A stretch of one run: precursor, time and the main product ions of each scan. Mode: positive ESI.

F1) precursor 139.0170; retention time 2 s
56.965 100
97.991 7
111.092 1
115.970 4
116.002 1
121.076 1

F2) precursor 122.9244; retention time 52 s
56.965 49
70.012 19
79.018 100
88.023 69
97.028 4

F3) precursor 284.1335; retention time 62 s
76.962 6
87.044 8
152.057 100
159.003 10

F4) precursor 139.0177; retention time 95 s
56.965 100
83.049 1
93.070 1
97.991 6
109.076 1
111.056 1
111.091 2
115.970 2
116.002 1
122.068 30

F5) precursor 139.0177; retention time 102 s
56.965 100
79.021 1
84.959 1
94.065 2
95.049 1
97.991 7
111.044 1
111.055 1
115.970 2
116.002 2
121.040 1
121.076 1
122.068 10

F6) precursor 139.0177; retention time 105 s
56.965 100
79.021 1
97.991 5
116.002 1
121.039 2
121.076 1
122.068 12

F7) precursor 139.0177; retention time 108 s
56.965 100
79.021 1
93.045 1
93.070 2
94.066 1
95.049 1
97.065 1
97.991 7
111.055 2
115.970 2
116.002 4
121.040 1
121.076 4
122.068 9

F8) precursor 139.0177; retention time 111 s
55.934 1
56.965 100
84.015 2
94.065 1
97.991 6
111.044 2
115.970 2
121.040 1
121.076 3
122.068 10

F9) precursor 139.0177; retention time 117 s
56.965 100
79.021 1
81.034 1
94.065 1
97.991 7
105.021 1
111.055 2
115.970 2
116.002 2
121.040 2
121.076 2
122.069 7

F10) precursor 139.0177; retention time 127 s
56.965 100
79.021 1
93.069 1
97.991 8
111.044 2
115.970 5
121.039 1
121.076 2
122.068 13

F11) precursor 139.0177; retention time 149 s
56.965 100
72.054 1
93.070 1
94.065 1
97.991 8
111.055 1
113.964 1
115.970 2
116.002 2
121.039 1
122.068 5
129.875 1

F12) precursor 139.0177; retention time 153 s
56.965 100
97.991 10
109.076 2
115.970 2
116.002 2
121.039 2
121.075 1
122.068 2

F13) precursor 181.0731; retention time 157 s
56.965 7
70.065 4
81.033 2
97.991 1
98.984 2
109.028 1
111.968 9
127.056 2
129.979 4
135.068 100
137.060 1
139.964 1
139.982 2
140.068 1
153.102 2
157.973 1
159.008 1

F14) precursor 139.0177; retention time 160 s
56.965 100
92.110 1
95.049 1
97.991 8
115.970 2
120.855 1
121.039 1
122.068 3

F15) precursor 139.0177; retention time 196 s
51.956 1
56.965 100
58.963 1
70.065 1
93.070 2
97.064 1
97.991 7
111.091 1
115.970 2
116.002 2
121.039 2
121.076 3
122.068 2

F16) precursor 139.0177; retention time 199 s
56.965 100
65.021 1
97.991 7
121.039 2
121.076 2
122.068 3

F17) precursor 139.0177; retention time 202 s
51.000 1
56.965 100
97.991 7
122.068 2

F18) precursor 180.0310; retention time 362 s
56.965 45
88.021 99
89.025 2
90.017 100
97.991 18
116.002 7
180.031 23

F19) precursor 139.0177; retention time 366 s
56.965 100
63.995 2
97.991 8
111.092 2
121.039 5
122.068 4

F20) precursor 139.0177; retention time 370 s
56.965 100
67.038 2
97.991 9
98.060 3
102.077 2
104.953 2
121.040 4
121.075 3
122.068 3
133.023 2

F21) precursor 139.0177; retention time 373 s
56.965 100
97.991 11
121.039 3

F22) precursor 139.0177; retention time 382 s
56.965 100
97.991 5
113.928 2
120.083 2
121.040 3
122.068 5

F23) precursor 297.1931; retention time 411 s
59.062 3
81.070 5
159.002 6
176.939 6
204.932 7
214.917 4
222.948 4
232.928 37
250.939 22
252.899 5
256.264 21
273.962 4
277.197 5
279.231 5
297.193 100

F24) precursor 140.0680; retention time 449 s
56.965 4
68.898 1
70.065 1
74.096 50
75.944 1
84.044 1
90.893 1
94.065 2
98.060 1
98.984 50
114.089 6
116.972 1
116.994 1
140.068 100

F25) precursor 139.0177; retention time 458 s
56.965 100
79.981 2
97.991 6
98.060 3
98.096 3
121.040 5
122.068 5
134.922 2

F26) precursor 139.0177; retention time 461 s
56.965 100
83.896 2
97.991 9
98.060 2
107.933 2
121.040 10
122.068 5

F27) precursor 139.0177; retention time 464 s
56.965 100
62.964 2
67.935 2
69.045 2
70.065 2
83.049 3
97.991 5
121.039 10
122.069 4

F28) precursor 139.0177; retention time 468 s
56.965 100
97.991 3
113.963 3
121.040 9
122.069 3

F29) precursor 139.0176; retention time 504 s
56.965 100
97.991 16
121.039 13
121.894 3
122.069 5

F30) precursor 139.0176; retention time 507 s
56.965 100
66.986 2
66.990 2
70.065 3
94.941 2
96.021 2
96.914 3
97.991 9
98.060 4
121.040 11
122.068 5
123.974 2
125.029 2

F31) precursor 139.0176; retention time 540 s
52.893 2
56.965 100
68.034 3
89.904 2
97.992 3
98.060 3
121.039 15
122.068 3

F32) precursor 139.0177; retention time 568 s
56.965 100
93.045 3
96.025 3
97.992 8
98.060 5
121.040 24
121.076 4
122.068 6

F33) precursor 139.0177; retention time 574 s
56.965 100
67.054 3
83.049 5
97.991 14
98.060 4
111.055 4
111.091 4
116.001 3
121.040 23
122.068 14
129.913 3

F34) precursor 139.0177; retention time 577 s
56.965 100
61.041 3
65.096 3
80.987 2
84.946 3
87.936 3
97.991 5
98.060 6
116.002 3
121.040 17
122.068 6

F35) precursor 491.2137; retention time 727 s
62.982 29
124.937 9
156.963 50
191.008 1
212.990 6
323.195 4
459.187 100
491.214 64

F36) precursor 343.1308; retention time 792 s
80.948 14
90.977 7
107.967 14
159.017 8
159.028 6
159.082 7
163.077 7
184.234 7
205.895 6
343.131 100

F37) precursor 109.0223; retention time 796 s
65.992 2
70.942 4
71.940 3
74.998 9
77.001 8
84.003 2
86.006 100
88.952 2
95.012 18
98.013 5

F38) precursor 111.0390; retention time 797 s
63.967 2
63.997 2
72.937 11
77.999 16
87.004 100
88.004 32
90.948 4
96.009 15
97.009 17

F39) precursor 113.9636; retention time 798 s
50.908 1
55.054 2
58.065 12
69.070 3
71.029 11
81.996 10
91.001 100
100.006 9
101.954 2

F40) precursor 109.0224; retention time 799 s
70.942 4
74.998 4
77.001 8
84.003 2
86.006 100
88.952 3
95.012 16
98.014 4
106.963 2

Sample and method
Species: Nicotiana benthamiana
Instrument: Q Exactive
Genotype: transient expression of CYP719A26
Title: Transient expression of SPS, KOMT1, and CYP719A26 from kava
